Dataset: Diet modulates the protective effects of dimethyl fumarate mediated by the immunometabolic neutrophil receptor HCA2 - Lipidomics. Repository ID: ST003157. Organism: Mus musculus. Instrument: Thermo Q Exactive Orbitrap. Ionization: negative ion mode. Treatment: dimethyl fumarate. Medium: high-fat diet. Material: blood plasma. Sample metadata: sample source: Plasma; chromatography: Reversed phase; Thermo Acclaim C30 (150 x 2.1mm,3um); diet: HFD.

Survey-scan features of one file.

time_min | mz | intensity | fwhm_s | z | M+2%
16.07 | 744.557 | 8.3e4 | 10 | 1 | -
16.07 | 776.562 | 7.6e4 | 11 | - | -
16.07 | 648.367 | 7.5e4 | 17 | - | -
16.07 | 1059.596 | 7.4e4 | 11 | 1 | -
16.07 | 796.625 | 7.2e4 | 11 | - | -
16.07 | 1127.586 | 7.1e4 | 9 | - | -
16.07 | 804.577 | 7.1e4 | 60 | 1 | -
16.07 | 1195.569 | 6.6e4 | 14 | - | -
16.07 | 1043.624 | 6.6e4 | 14 | - | -
16.07 | 1111.608 | 6.2e4 | 14 | - | -
16.07 | 936.676 | 5.6e4 | 18 | 1 | -
16.07 | 1229.640 | 4.6e4 | 14 | 1 | -
16.07 | 1263.558 | 4.5e4 | 14 | - | -
16.07 | 957.691 | 4.2e4 | 16 | - | -
16.07 | 850.563 | 3.9e4 | 37 | - | -
16.10 | 1253.602 | 6.9e5 | 18 | 1 | 21
16.10 | 1321.590 | 5.5e5 | 18 | 1 | 24
16.10 | 1389.578 | 3.9e5 | 20 | 1 | 26
16.10 | 866.631 | 2.3e5 | 14 | 1 | -
16.10 | 1039.613 | 2.1e5 | 18 | 1 | 46
16.10 | 1131.643 | 2.1e5 | 18 | 1 | 14
16.10 | 1199.631 | 1.8e5 | 18 | 1 | 19
16.10 | 1107.600 | 1.8e5 | 18 | 1 | 46
16.10 | 1267.619 | 1.8e5 | 20 | 1 | 16
16.10 | 1335.607 | 1.7e5 | 18 | 1 | -
16.10 | 920.677 | 1.4e5 | 24 | 1 | -
16.10 | 1338.577 | 8.9e4 | 20 | 1 | -
16.10 | 946.736 | 6.3e4 | 10 | - | -
16.10 | 898.589 | 6.3e4 | 16 | - | -
16.10 | 948.705 | 6.0e4 | 18 | - | -
16.10 | 2136.276 | 5.4e4 | 13 | 1 | -
16.10 | 1608.560 | 5.0e4 | 14 | - | -
16.10 | 1247.582 | 4.7e4 | 18 | - | -
16.10 | 1461.555 | 4.7e4 | 18 | - | -
16.10 | 1474.549 | 4.6e4 | 22 | 1 | -
16.10 | 1610.531 | 4.1e4 | 13 | - | -
16.10 | 1583.504 | 4.0e4 | 16 | - | -
16.10 | 966.573 | 3.9e4 | 40 | - | -
16.13 | 1457.565 | 2.7e5 | 20 | 1 | 29
16.13 | 1525.553 | 1.8e5 | 20 | 1 | 32
16.13 | 1175.586 | 1.6e5 | 20 | 1 | 49
16.13 | 1593.539 | 1.5e5 | 18 | 1 | 28
16.13 | 1403.593 | 1.4e5 | 20 | 1 | -
16.13 | 1243.574 | 1.4e5 | 20 | 1 | 51
16.13 | 1134.616 | 1.4e5 | 18 | 1 | -
16.13 | 1471.582 | 1.1e5 | 20 | 1 | -
16.13 | 1311.561 | 1.1e5 | 20 | 1 | -
16.13 | 1270.589 | 1.0e5 | 20 | - | -
16.13 | 1379.549 | 9.1e4 | 20 | 1 | 66
16.13 | 1539.570 | 8.9e4 | 20 | 1 | -
16.13 | 1406.565 | 8.7e4 | 18 | 1 | -
16.13 | 1447.536 | 8.6e4 | 20 | 1 | 50
16.13 | 1661.532 | 8.5e4 | 20 | 1 | -
16.13 | 1203.606 | 6.9e4 | 18 | - | -
16.13 | 541.464 | 6.7e4 | 21 | - | -
16.13 | 1515.523 | 6.1e4 | 20 | 1 | 80
16.13 | 1120.638 | 5.4e4 | 16 | - | -
16.13 | 1297.627 | 4.9e4 | 16 | - | -
16.13 | 1093.667 | 4.9e4 | 16 | - | -
16.13 | 934.617 | 4.7e4 | 10 | - | -
16.13 | 1675.543 | 4.4e4 | 22 | - | -
16.13 | 786.601 | 4.4e4 | 16 | - | -
16.13 | 1315.569 | 4.0e4 | 18 | 1 | -
16.13 | 1420.582 | 4.0e4 | 11 | - | -
16.16 | 668.623 | 7.2e4 | 12 | 1 | -
16.16 | 858.638 | 5.5e4 | 22 | - | -
16.16 | 1180.798 | 4.8e4 | 9 | 1 | -
16.19 | 694.636 | 4.7e4 | 14 | - | -
16.21 | 1284.539 | 5.9e4 | 11 | 1 | -
16.24 | 876.614 | 4.1e5 | 11 | 1 | 13
16.24 | 944.602 | 2.3e5 | 11 | 1 | 17
16.24 | 1012.590 | 1.8e5 | 11 | 1 | 22
16.24 | 1080.576 | 1.1e5 | 11 | 1 | -
16.24 | 770.610 | 1.0e5 | 11 | 1 | -
16.24 | 352.855 | 9.5e4 | 11 | - | -
16.24 | 730.579 | 9.0e4 | 12 | - | -
16.24 | 1148.566 | 8.2e4 | 11 | 1 | 38
16.24 | 1216.551 | 8.2e4 | 11 | 1 | -
16.24 | 996.823 | 4.7e4 | 28 | - | -
16.24 | 1172.566 | 4.3e4 | 11 | - | -
16.28 | 910.664 | 8.4e5 | 11 | 1 | 20
16.28 | 859.663 | 5.9e5 | 9 | 1 | 15
16.28 | 832.650 | 5.6e5 | 9 | 1 | 68
16.28 | 832.626 | 4.6e5 | 13 | 1 | -
16.28 | 978.652 | 2.2e5 | 9 | 1 | 19
16.28 | 900.613 | 1.8e5 | 13 | 1 | -
16.28 | 886.704 | 1.7e5 | 11 | 1 | 27
16.28 | 856.693 | 1.6e5 | 9 | - | -
16.28 | 1036.588 | 8.8e4 | 13 | 1 | -
16.28 | 968.601 | 8.6e4 | 15 | 1 | 31
16.28 | 1090.854 | 7.2e4 | 9 | 1 | 40
16.28 | 1046.641 | 7.1e4 | 11 | 1 | -
16.28 | 1104.575 | 5.6e4 | 9 | 1 | -
16.28 | 1114.629 | 5.5e4 | 9 | 1 | -
16.28 | 1056.745 | 5.1e4 | 11 | 1 | -
16.28 | 960.565 | 4.8e4 | 16 | - | -
16.28 | 958.578 | 4.2e4 | 9 | - | -
16.28 | 941.594 | 4.0e4 | 9 | - | -
16.31 | 828.698 | 6.0e5 | 11 | 1 | 15
16.31 | 756.595 | 4.0e5 | 13 | 1 | -
16.31 | 678.608 | 3.4e5 | 9 | 1 | 12
16.31 | 632.602 | 2.1e5 | 9 | 1 | 21
16.31 | 942.691 | 2.0e5 | 9 | 1 | -
16.31 | 864.675 | 1.6e5 | 11 | 1 | 49
16.31 | 894.664 | 1.4e5 | 16 | 1 | -
16.31 | 695.598 | 1.4e5 | 9 | 1 | -
16.31 | 693.550 | 1.4e5 | 9 | 1 | -
16.31 | 891.694 | 1.2e5 | 9 | 1 | -
16.31 | 668.579 | 9.8e4 | 9 | - | -
16.31 | 924.677 | 9.5e4 | 14 | - | -
16.31 | 824.583 | 8.9e4 | 13 | 1 | -
16.31 | 1010.678 | 5.7e4 | 9 | 1 | -
16.37 | 656.888 | 2.4e5 | 37 | - | -
16.37 | 646.859 | 6.8e4 | 33 | - | -
16.37 | 510.883 | 5.5e4 | 36 | - | -
16.37 | 1510.941 | 5.4e4 | 12 | 1 | -
16.37 | 684.547 | 5.1e4 | 9 | - | -
16.37 | 466.940 | 4.7e4 | 81 | - | -
16.37 | 673.878 | 4.2e4 | 30 | - | -
16.40 | 990.682 | 6.2e4 | 20 | 1 | -
16.43 | 922.696 | 3.6e5 | 20 | 1 | 13
16.43 | 784.627 | 1.8e5 | 14 | 1 | 19
16.43 | 820.649 | 1.5e5 | 20 | 1 | 16
16.43 | 852.615 | 4.0e4 | 11 | - | -
16.45 | 874.600 | 2.0e5 | 12 | 1 | -
16.45 | 942.588 | 1.1e5 | 12 | 1 | -
16.45 | 778.581 | 7.2e4 | 18 | 1 | -
16.45 | 996.749 | 6.1e4 | 18 | 1 | -
16.49 | 732.595 | 2.6e5 | 11 | 1 | -
16.49 | 682.639 | 1.1e5 | 10 | 1 | -
16.49 | 1010.575 | 8.0e4 | 12 | 1 | -
16.49 | 1078.563 | 6.5e4 | 13 | 1 | -
16.49 | 728.645 | 6.0e4 | 11 | 1 | -
16.49 | 972.741 | 5.6e4 | 7 | - | -
16.49 | 1146.550 | 5.1e4 | 12 | - | -
16.49 | 1086.734 | 4.3e4 | 7 | - | -
16.52 | 834.642 | 6.9e5 | 12 | 1 | 17
16.52 | 902.630 | 1.5e5 | 15 | 1 | 17
16.52 | 1018.747 | 1.1e5 | 10 | 1 | 90
16.52 | 738.891 | 9.2e4 | 37 | - | -
16.52 | 970.618 | 8.5e4 | 10 | 1 | -
16.52 | 714.846 | 7.1e4 | 37 | - | -
16.52 | 1038.605 | 6.0e4 | 12 | - | -
16.52 | 605.890 | 5.7e4 | 79 | - | -
16.52 | 800.584 | 5.4e4 | 11 | 1 | -
16.52 | 384.936 | 5.3e4 | 81 | - | -
16.52 | 1106.593 | 5.0e4 | 12 | - | -
16.52 | 678.643 | 4.9e4 | 14 | - | -
16.52 | 1174.581 | 4.7e4 | 10 | - | -
16.52 | 1055.737 | 4.0e4 | 7 | - | -
16.52 | 654.607 | 3.8e4 | 9 | - | -
16.55 | 684.594 | 8.3e5 | 17 | 1 | 10
16.55 | 791.540 | 3.5e5 | 10 | 1 | 17
16.55 | 781.511 | 2.5e5 | 10 | - | -
16.55 | 885.710 | 2.3e5 | 19 | 1 | -
16.55 | 736.649 | 2.2e5 | 12 | 1 | -
16.55 | 808.522 | 1.9e5 | 10 | 1 | 95
16.55 | 940.801 | 1.6e5 | 10 | 1 | -
16.55 | 774.529 | 1.4e5 | 10 | 1 | -
16.55 | 706.638 | 1.3e5 | 10 | 1 | -
16.55 | 774.561 | 9.6e4 | 10 | 1 | 75
16.55 | 578.871 | 8.1e4 | 33 | - | -
16.55 | 806.879 | 7.8e4 | 32 | - | -
16.55 | 728.541 | 6.9e4 | 10 | - | -
16.55 | 860.852 | 6.9e4 | 30 | - | -
16.55 | 812.517 | 6.4e4 | 10 | - | -
16.55 | 769.650 | 5.1e4 | 10 | - | -
16.55 | 953.699 | 5.0e4 | 12 | 1 | -
16.55 | 782.836 | 4.7e4 | 32 | - | -
16.55 | 390.375 | 4.3e4 | 8 | - | -
16.55 | 771.481 | 4.0e4 | 8 | - | -
16.59 | 826.680 | 5.3e5 | 11 | 1 | 14
16.59 | 872.680 | 4.3e5 | 30 | 1 | -
16.59 | 826.598 | 3.6e5 | 11 | 1 | 14
16.59 | 588.900 | 3.3e5 | 39 | - | -
16.59 | 520.912 | 2.8e5 | 86 | - | -
16.59 | 894.586 | 1.7e5 | 12 | 1 | -
16.59 | 962.573 | 1.4e5 | 11 | 1 | -
16.59 | 940.673 | 1.4e5 | 11 | - | -
16.59 | 900.670 | 1.4e5 | 14 | 1 | -
16.59 | 729.547 | 1.1e5 | 14 | 1 | -
16.59 | 1163.754 | 9.7e4 | 16 | 1 | 24
16.59 | 1098.549 | 8.5e4 | 12 | 1 | -
16.59 | 1166.538 | 6.7e4 | 10 | 1 | -
16.59 | 928.839 | 6.7e4 | 32 | - | -
16.59 | 1234.523 | 5.7e4 | 8 | - | -
16.59 | 874.868 | 5.6e4 | 28 | - | -
16.59 | 948.710 | 4.3e4 | 12 | - | -
16.59 | 1008.663 | 3.9e4 | 10 | - | -
16.59 | 1302.512 | 3.8e4 | 12 | - | -
16.62 | 847.695 | 2.3e5 | 13 | 1 | -
16.62 | 792.864 | 1.3e5 | 37 | 1 | -
16.62 | 964.664 | 1.1e5 | 13 | 1 | -
16.62 | 1030.562 | 1.0e5 | 12 | 1 | -
16.62 | 1100.640 | 5.6e4 | 11 | - | -
16.62 | 1168.628 | 4.4e4 | 9 | - | -
16.66 | 1032.653 | 7.5e4 | 11 | - | -
16.69 | 896.678 | 5.8e5 | 19 | 1 | -
16.69 | 688.603 | 3.7e5 | 9 | 1 | -
16.69 | 898.691 | 3.0e5 | 19 | 1 | -
16.69 | 715.622 | 2.4e5 | 9 | 1 | -
16.73 | 765.522 | 6.2e5 | 10 | 1 | -
16.73 | 876.611 | 2.9e5 | 12 | 1 | -
16.73 | 1080.642 | 2.8e5 | 21 | 1 | -
16.73 | 782.608 | 2.8e5 | 12 | 1 | -
16.73 | 755.494 | 2.4e5 | 10 | - | -
16.73 | 734.592 | 2.1e5 | 12 | - | -
16.73 | 680.620 | 1.7e5 | 12 | 1 | -
16.73 | 498.785 | 1.5e5 | 22 | - | -
16.73 | 748.543 | 1.4e5 | 12 | - | -
16.73 | 782.509 | 1.4e5 | 25 | 1 | -
16.73 | 512.800 | 1.3e5 | 25 | - | -
16.73 | 944.597 | 1.3e5 | 12 | - | -
16.73 | 780.591 | 1.2e5 | 17 | - | -
16.73 | 914.688 | 1.0e5 | 12 | 1 | -
16.73 | 742.658 | 9.3e4 | 12 | - | -
16.73 | 1311.643 | 7.7e4 | 19 | - | -
16.73 | 882.707 | 7.5e4 | 10 | - | -
16.73 | 1345.558 | 7.5e4 | 15 | - | -
16.73 | 712.641 | 7.0e4 | 12 | - | -
16.73 | 1213.766 | 6.4e4 | 21 | - | -
16.73 | 526.815 | 6.0e4 | 11 | - | -
16.73 | 714.456 | 5.4e4 | 17 | - | -
16.77 | 873.710 | 6.4e5 | 10 | 1 | 19
16.77 | 941.696 | 6.2e5 | 13 | 1 | 17
16.77 | 914.782 | 5.5e5 | 10 | 1 | -
16.77 | 710.632 | 5.2e5 | 10 | - | -
16.77 | 876.681 | 3.7e5 | 19 | 1 | -
16.77 | 1009.682 | 3.6e5 | 15 | 1 | 21
16.77 | 1145.658 | 3.3e5 | 19 | 1 | -
16.77 | 1005.621 | 3.3e5 | 13 | 1 | -
16.77 | 1073.609 | 2.5e5 | 12 | - | -
16.77 | 944.670 | 2.5e5 | 17 | 1 | -
16.77 | 784.501 | 2.2e5 | 12 | - | -
16.77 | 862.657 | 2.1e5 | 19 | 1 | -
16.77 | 1141.598 | 2.1e5 | 10 | - | -
16.77 | 2693.018 | 2.0e5 | 11 | 1 | -
16.77 | 1209.583 | 1.7e5 | 10 | 1 | -
16.77 | 745.613 | 1.7e5 | 13 | - | -
16.77 | 1277.569 | 1.5e5 | 13 | 1 | -
16.77 | 1022.760 | 1.4e5 | 14 | 1 | -
16.77 | 686.426 | 1.4e5 | 17 | - | -
16.77 | 750.540 | 1.4e5 | 10 | - | -
16.77 | 946.805 | 1.4e5 | 10 | - | -
16.77 | 800.618 | 1.3e5 | 13 | - | -
16.77 | 1800.326 | 1.2e5 | 15 | 1 | 69
16.77 | 1057.636 | 1.1e5 | 17 | - | -
16.77 | 2828.988 | 1.0e5 | 10 | - | -
16.77 | 2072.265 | 1.0e5 | 15 | 1 | 99
16.77 | 1027.605 | 1.0e5 | 15 | - | -
16.77 | 2164.302 | 9.9e4 | 15 | 1 | 60
16.77 | 1936.300 | 9.9e4 | 15 | 1 | -
16.77 | 971.706 | 9.3e4 | 13 | - | -
16.77 | 2168.279 | 9.2e4 | 11 | - | -
16.77 | 2032.297 | 8.3e4 | 13 | - | -
16.77 | 1107.870 | 7.2e4 | 17 | 1 | -
16.77 | 1009.746 | 6.5e4 | 23 | - | -
16.77 | 469.781 | 6.1e4 | 17 | - | -
16.77 | 495.479 | 6.0e4 | 21 | - | -
16.77 | 724.646 | 5.7e4 | 14 | - | -
16.77 | 394.891 | 5.4e4 | 32 | - | -
16.77 | 797.655 | 5.3e4 | 12 | - | -
16.77 | 832.605 | 4.9e4 | 16 | - | -
16.77 | 1072.605 | 4.6e4 | 15 | - | -
16.77 | 509.495 | 4.5e4 | 73 | - | -
16.83 | 1335.603 | 7.6e5 | 23 | 1 | 22
16.83 | 1946.328 | 7.0e5 | 13 | 1 | 68
16.83 | 2014.316 | 5.8e5 | 13 | 1 | 60
16.83 | 917.650 | 4.4e5 | 15 | 1 | 44
16.83 | 2082.302 | 4.2e5 | 15 | 1 | 68
16.83 | 1077.671 | 3.9e5 | 15 | 1 | -
16.83 | 1053.626 | 3.6e5 | 19 | 1 | 40
16.83 | 2150.289 | 3.2e5 | 15 | 1 | 65
16.83 | 1121.612 | 2.8e5 | 21 | 1 | 62
16.83 | 1281.631 | 2.8e5 | 19 | 1 | -
16.83 | 1349.620 | 2.4e5 | 23 | 1 | -
16.83 | 1012.656 | 2.3e5 | 19 | 1 | -
16.83 | 1189.599 | 2.3e5 | 19 | 1 | 51
16.83 | 859.762 | 2.2e5 | 15 | - | -
16.83 | 903.720 | 2.2e5 | 15 | 1 | -
16.83 | 1216.616 | 2.2e5 | 19 | 1 | -
16.83 | 2218.277 | 2.0e5 | 15 | 1 | 89
16.83 | 1148.628 | 1.9e5 | 21 | 1 | -
16.83 | 2286.261 | 1.3e5 | 17 | 1 | 78
16.83 | 1960.345 | 1.3e5 | 15 | 1 | 67
16.83 | 2028.331 | 1.2e5 | 17 | 1 | 68
16.83 | 2761.001 | 1.2e5 | 13 | 1 | -
16.83 | 989.649 | 1.2e5 | 13 | - | -
16.83 | 1010.828 | 1.2e5 | 13 | - | -
16.83 | 2233.287 | 1.2e5 | 13 | - | -
16.83 | 708.651 | 1.1e5 | 17 | - | -
16.83 | 1039.692 | 1.1e5 | 17 | - | -
16.83 | 1125.623 | 1.1e5 | 15 | 1 | -
16.83 | 2004.284 | 1.0e5 | 13 | 1 | 104
16.83 | 1893.363 | 9.9e4 | 13 | - | -
16.83 | 867.658 | 9.7e4 | 11 | - | -
16.83 | 2354.238 | 9.5e4 | 19 | - | -
16.83 | 1868.315 | 9.3e4 | 13 | 1 | -
16.83 | 1107.681 | 8.8e4 | 17 | 1 | -
16.83 | 2140.255 | 8.6e4 | 13 | - | -
16.83 | 1824.368 | 7.9e4 | 13 | 1 | -
16.83 | 1011.640 | 7.7e4 | 11 | - | -
16.83 | 1243.652 | 7.4e4 | 19 | - | -
16.83 | 1556.556 | 6.8e4 | 21 | - | -
16.83 | 2100.290 | 6.4e4 | 13 | - | -
16.83 | 1529.536 | 6.4e4 | 26 | - | -
16.83 | 1339.590 | 5.2e4 | 15 | - | -
16.86 | 1403.590 | 6.1e5 | 23 | 1 | 30
16.86 | 1471.578 | 4.0e5 | 25 | 1 | 29
16.86 | 985.639 | 3.9e5 | 19 | 1 | 36
16.86 | 1213.646 | 3.3e5 | 19 | 1 | 17
16.86 | 1189.766 | 2.6e5 | 19 | 1 | 26
16.86 | 888.671 | 2.4e5 | 29 | 1 | -
16.86 | 1539.567 | 2.2e5 | 26 | 1 | 28
16.86 | 682.637 | 2.1e5 | 9 | - | -
16.86 | 778.579 | 1.9e5 | 9 | 1 | -
16.86 | 1257.587 | 1.9e5 | 23 | 1 | 50
16.86 | 771.640 | 1.9e5 | 9 | - | -
16.86 | 1417.609 | 1.8e5 | 25 | 1 | -
16.86 | 1284.602 | 1.8e5 | 17 | 1 | -
16.86 | 1352.592 | 1.5e5 | 23 | 1 | -
16.86 | 1325.574 | 1.5e5 | 23 | 1 | 54
16.86 | 1393.563 | 1.4e5 | 21 | 1 | 67
16.86 | 1485.595 | 1.4e5 | 26 | 1 | -
16.86 | 1461.549 | 1.1e5 | 26 | 1 | -
16.86 | 728.642 | 9.7e4 | 11 | - | -
16.86 | 2096.312 | 9.6e4 | 15 | 1 | -
16.86 | 1175.668 | 8.8e4 | 21 | - | -
16.86 | 1329.582 | 8.7e4 | 11 | - | -
16.86 | 1193.612 | 8.4e4 | 19 | - | -
16.86 | 1420.581 | 8.0e4 | 29 | 1 | -
16.86 | 1261.595 | 7.3e4 | 17 | - | -
16.86 | 1609.562 | 5.3e4 | 23 | - | -
16.86 | 948.708 | 5.2e4 | 11 | - | -
16.91 | 996.743 | 1.8e5 | 11 | 1 | -
16.91 | 1553.584 | 1.1e5 | 28 | 1 | -
16.91 | 1008.740 | 9.7e4 | 23 | - | -
16.94 | 900.717 | 5.3e5 | 11 | 1 | -
16.94 | 1104.868 | 3.5e5 | 6 | 1 | 27
16.94 | 870.705 | 2.4e5 | 8 | 1 | -
16.94 | 1671.381 | 2.2e5 | 6 | - | -
16.94 | 1060.652 | 1.8e5 | 10 | 1 | -
16.94 | 1807.352 | 1.6e5 | 11 | 1 | -
16.94 | 1876.343 | 1.6e5 | 6 | - | -
16.94 | 1741.371 | 1.3e5 | 6 | - | -
16.94 | 1943.325 | 1.1e5 | 6 | - | -
16.94 | 938.634 | 9.7e4 | 6 | - | -
16.94 | 974.588 | 9.7e4 | 8 | - | -
16.94 | 2011.312 | 9.3e4 | 8 | - | -
16.94 | 1675.546 | 8.7e4 | 16 | 1 | -
16.94 | 1196.629 | 8.5e4 | 8 | - | -
16.94 | 2079.298 | 7.8e4 | 9 | - | -
16.94 | 832.622 | 7.0e4 | 8 | - | -
16.94 | 1007.735 | 5.5e4 | 8 | - | -
16.94 | 888.716 | 5.5e4 | 10 | - | -
16.94 | 1515.600 | 3.9e4 | 11 | - | -
16.98 | 784.624 | 6.6e5 | 13 | 1 | 16
16.98 | 992.666 | 5.9e5 | 13 | 1 | 17
16.98 | 1607.555 | 1.5e5 | 26 | 1 | -
16.98 | 970.668 | 1.3e5 | 8 | 1 | -
16.98 | 852.613 | 1.1e5 | 10 | 1 | -
16.98 | 1128.643 | 9.8e4 | 10 | 1 | -
16.98 | 933.716 | 8.5e4 | 8 | 1 | -
16.98 | 920.602 | 7.6e4 | 8 | - | -
16.98 | 878.671 | 6.6e4 | 10 | 1 | -
16.98 | 972.591 | 6.5e4 | 10 | - | -
17.01 | 646.616 | 6.8e5 | 10 | 1 | -
17.01 | 648.632 | 5.2e5 | 12 | 1 | 11
17.01 | 709.613 | 3.6e5 | 12 | 1 | -
17.01 | 1171.783 | 1.6e5 | 13 | 1 | 38
17.01 | 984.744 | 1.5e5 | 16 | 1 | -
17.01 | 1006.678 | 1.3e5 | 19 | 1 | 21
17.01 | 1621.571 | 7.6e4 | 26 | - | -
17.01 | 1058.759 | 6.8e4 | 13 | - | -
17.01 | 806.604 | 6.4e4 | 9 | 1 | -
17.01 | 730.579 | 6.0e4 | 10 | - | -
17.01 | 1743.528 | 5.3e4 | 9 | - | -
17.01 | 1597.522 | 3.9e4 | 12 | - | -
17.04 | 694.638 | 7.9e5 | 12 | 1 | 12
17.04 | 682.594 | 3.2e5 | 12 | - | -
17.04 | 711.629 | 2.2e5 | 13 | 1 | -
17.04 | 684.613 | 1.7e5 | 9 | - | -
17.04 | 1074.667 | 6.8e4 | 14 | 1 | -
17.04 | 686.606 | 6.6e4 | 7 | - | -
17.04 | 736.649 | 6.6e4 | 9 | 1 | -
17.04 | 1142.655 | 5.9e4 | 15 | 1 | -
17.04 | 1210.641 | 4.3e4 | 14 | - | -
17.07 | 938.690 | 5.4e5 | 17 | 1 | 22
17.07 | 976.740 | 7.7e4 | 10 | - | -
17.07 | 886.711 | 6.2e4 | 24 | - | -
17.13 | 780.596 | 2.5e5 | 11 | 1 | 39
17.13 | 998.764 | 1.7e5 | 11 | 1 | 23
17.13 | 1147.785 | 1.1e5 | 14 | 1 | -
17.13 | 1066.752 | 7.0e4 | 9 | 1 | -
17.13 | 738.666 | 6.5e4 | 14 | 1 | -
17.13 | 922.695 | 5.2e4 | 19 | - | -
17.13 | 754.580 | 4.2e4 | 9 | 1 | -
17.13 | 850.634 | 4.1e4 | 7 | - | -
17.15 | 692.659 | 5.7e4 | 10 | 1 | -
17.15 | 911.644 | 4.2e4 | 7 | 1 | -
